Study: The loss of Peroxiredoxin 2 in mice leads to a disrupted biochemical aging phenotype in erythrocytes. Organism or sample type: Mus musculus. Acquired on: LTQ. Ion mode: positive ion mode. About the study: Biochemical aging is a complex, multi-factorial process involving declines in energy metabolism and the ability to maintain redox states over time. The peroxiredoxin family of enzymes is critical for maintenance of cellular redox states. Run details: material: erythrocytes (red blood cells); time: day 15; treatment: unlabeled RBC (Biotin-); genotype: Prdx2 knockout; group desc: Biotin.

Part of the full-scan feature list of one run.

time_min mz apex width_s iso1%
4.92 692.4 1.3e4 2 -
4.92 661.1 1.2e4 5 -
4.92 782.7 1.1e4 3 -
4.93 526.2 2.7e4 2 -
4.93 601.2 2.2e4 2 -
4.93 807.8 1.5e4 4 -
4.93 632.6 1.2e4 2 -
4.93 685.4 1.1e4 6 -
4.93 739.6 1.1e4 4 -
4.93 201.0 7.8e4 27 -
4.93 503.4 5.7e4 3 33
4.93 262.1 5.5e4 2 -
4.93 267.2 4.1e4 3 -
4.93 227.1 4.0e4 7 -
4.93 409.7 3.5e4 8 -
4.93 704.8 3.2e4 2 -
4.93 674.3 1.4e4 3 -
4.93 784.0 1.4e4 2 -
4.93 512.2 1.3e4 3 -
4.94 542.2 8.6e4 2 34
4.94 304.2 7.8e4 2 -
4.94 498.2 6.6e4 3 30
4.94 209.1 5.7e4 7 -
4.94 332.1 5.4e4 3 -
4.94 333.2 3.9e4 2 -
4.94 540.1 1.5e4 3 -
4.94 481.1 1.4e4 6 -
4.94 654.2 1.2e4 3 -
4.95 547.4 8.2e4 2 29
4.95 591.4 5.7e4 2 35
4.95 586.3 5.0e4 2 -
4.95 235.1 2.8e4 11 -
4.95 596.5 1.5e4 4 -
4.95 377.3 7.6e4 2 37
4.95 399.3 6.8e4 2 -
4.95 356.2 6.1e4 2 -
4.95 402.5 5.1e4 2 -
4.95 361.3 2.8e4 4 -
4.95 630.3 2.8e4 3 59
4.95 444.2 2.0e4 3 -
4.95 948.1 1.3e4 2 72
4.95 480.3 1.2e4 3 -
4.95 482.2 1.2e4 5 -
4.95 673.1 1.1e4 3 -
4.95 478.1 1.0e4 4 -
4.96 518.3 3.7e4 2 -
4.96 637.9 2.6e4 2 -
4.96 337.2 1.9e4 5 -
4.96 406.3 1.3e4 3 -
4.96 615.1 1.2e4 2 -
4.96 374.0 1.2e4 4 -
4.97 348.0 6.2e4 2 30
4.97 412.1 5.3e4 4 -
4.97 352.2 4.6e4 2 -
4.97 389.2 3.6e4 3 -
4.97 351.2 2.8e4 3 -
4.97 545.2 1.1e4 2 -
4.97 606.2 6.2e4 7 -
4.97 413.3 2.5e4 9 -
4.97 390.4 1.7e4 4 -
4.98 353.5 3.0e4 10 -
4.98 706.3 2.1e4 2 55
4.98 414.3 1.6e4 6 -
4.99 576.3 3.5e4 2 -
4.99 382.3 2.6e4 7 -
4.99 640.1 1.1e4 4 -
4.99 370.3 4.1e4 2 -
4.99 607.3 2.5e4 5 -
4.99 160.3 2.3e4 13 -
4.99 500.3 1.9e4 3 37
4.99 475.3 1.7e4 8 -
4.99 436.2 1.7e4 6 -
5.00 410.2 4.8e4 10 -
5.00 524.0 2.9e4 3 -
5.00 523.0 2.1e4 4 -
5.00 520.3 1.7e4 4 -
5.00 676.3 1.3e4 2 -
5.00 521.4 1.1e4 3 -
5.01 311.2 5.1e4 2 -
5.01 505.5 4.6e4 3 25
5.01 447.3 2.9e4 2 -
5.01 466.1 2.8e4 3 -
5.01 416.3 2.6e4 4 -
5.01 525.1 2.1e4 4 -
5.01 469.4 1.9e4 3 -
5.01 833.7 1.7e4 7 -
5.01 444.6 1.6e4 3 -
5.01 366.3 1.6e4 10 -
5.01 617.4 1.5e4 5 -
5.01 677.3 1.3e4 2 -
5.01 809.5 1.2e4 2 -
5.01 671.5 1.1e4 2 -
5.01 464.1 5.4e4 4 -
5.01 465.0 4.0e4 1 -
5.01 449.3 2.4e4 2 -
5.01 462.6 2.2e4 2 -
5.01 592.4 1.9e4 3 -
5.01 463.3 1.5e4 7 -
5.01 702.6 1.1e4 4 -
5.02 411.8 9.1e4 10 -
5.02 517.4 3.5e4 2 -
5.02 512.2 3.0e4 3 -
5.02 557.3 2.0e4 2 -
5.02 836.3 1.6e4 7 -
5.02 672.3 1.4e4 4 -
5.02 708.9 1.4e4 4 -
5.03 437.2 4.8e4 2 -
5.03 433.2 3.8e4 2 -
5.03 118.2 1.8e4 13 -
5.03 451.3 1.3e4 3 -
5.03 492.5 1.1e4 7 -
5.03 253.2 9.0e4 2 -
5.03 826.6 6.1e4 2 -
5.03 810.2 4.1e4 7 -
5.03 194.2 3.2e4 12 -
5.03 824.4 2.8e4 3 -
5.03 494.5 1.5e4 3 -
5.03 741.4 1.4e4 3 -
5.03 534.4 1.3e4 7 -
5.03 609.7 1.1e4 4 -
5.04 272.3 7.1e4 3 -
5.04 690.3 6.4e4 3 37
5.04 247.4 5.6e4 2 -
5.04 333.3 4.8e4 2 -
5.04 691.2 4.1e4 2 -
5.04 334.1 2.7e4 4 -
5.04 403.6 2.4e4 3 -
5.04 714.5 2.1e4 3 -
5.04 365.3 1.7e4 7 -
5.04 689.3 1.5e4 3 -
5.04 468.2 1.3e4 4 -
5.05 243.1 7.1e4 2 -
5.05 570.8 2.3e4 4 -
5.05 412.8 2.2e4 2 -
5.05 570.0 2.2e4 5 -
5.05 550.3 1.7e4 6 -
5.05 576.0 1.7e4 4 -
5.05 732.4 1.4e4 8 -
5.05 154.3 1.2e4 12 -
5.05 513.3 1.1e4 6 -
5.06 326.3 7.2e4 2 -
5.06 605.4 5.9e4 2 -
5.06 556.2 4.0e4 5 -
5.06 662.3 2.7e4 2 -
5.06 835.2 2.4e4 6 -
5.06 649.6 2.1e4 4 -
5.06 707.6 1.6e4 4 -
5.06 516.4 1.3e4 3 -
5.06 686.3 7.4e4 2 31
5.06 214.2 6.0e4 2 -
5.06 561.4 5.6e4 2 43
5.06 600.2 4.6e4 2 45
5.06 649.4 3.4e4 7 52
5.06 644.3 2.5e4 4 54
5.06 688.3 2.4e4 4 -
5.06 540.4 2.4e4 5 -
5.06 693.4 2.3e4 3 -
5.06 663.9 2.2e4 4 -
5.06 545.4 1.7e4 5 -
5.06 638.0 1.5e4 4 -
5.06 622.2 1.4e4 2 -
5.06 856.4 1.2e4 6 -
5.07 231.5 8.6e4 3 -
5.07 416.6 3.0e4 2 -
5.07 717.5 2.5e4 2 -
5.07 546.3 2.3e4 5 -
5.07 665.5 2.2e4 4 -
5.07 590.2 1.6e4 6 -
5.08 330.2 5.9e4 2 -
5.08 284.2 4.2e4 2 -
5.08 413.4 3.3e4 6 -
5.08 414.1 2.5e4 3 -
5.08 512.7 2.2e4 2 -
5.08 514.2 2.0e4 8 52
5.08 805.0 1.9e4 8 -
5.08 698.6 1.3e4 2 -
5.08 858.4 1.3e4 4 -
5.08 631.1 1.2e4 2 -
5.08 634.2 1.2e4 5 -
5.08 449.4 5.7e4 2 -
5.08 294.2 3.3e4 4 -
5.08 219.2 2.8e4 4 -
5.08 685.3 2.6e4 3 -
5.08 519.3 1.9e4 5 -
5.08 534.3 1.7e4 3 -
5.08 482.5 1.6e4 4 -
5.08 857.1 1.3e4 4 -
5.08 105.1 1.1e4 10 -
5.08 598.3 1.1e4 5 -
5.08 648.8 1.0e4 4 -
5.09 165.0 7.6e4 33 -
5.09 716.2 7.5e4 2 -
5.09 285.3 4.5e4 4 -
5.09 484.2 3.3e4 5 -
5.09 116.1 2.8e4 2 -
5.09 720.0 2.7e4 3 -
5.09 393.2 2.4e4 7 -
5.09 715.4 2.3e4 4 -
5.09 113.2 2.0e4 5 -
5.09 389.5 2.0e4 6 -
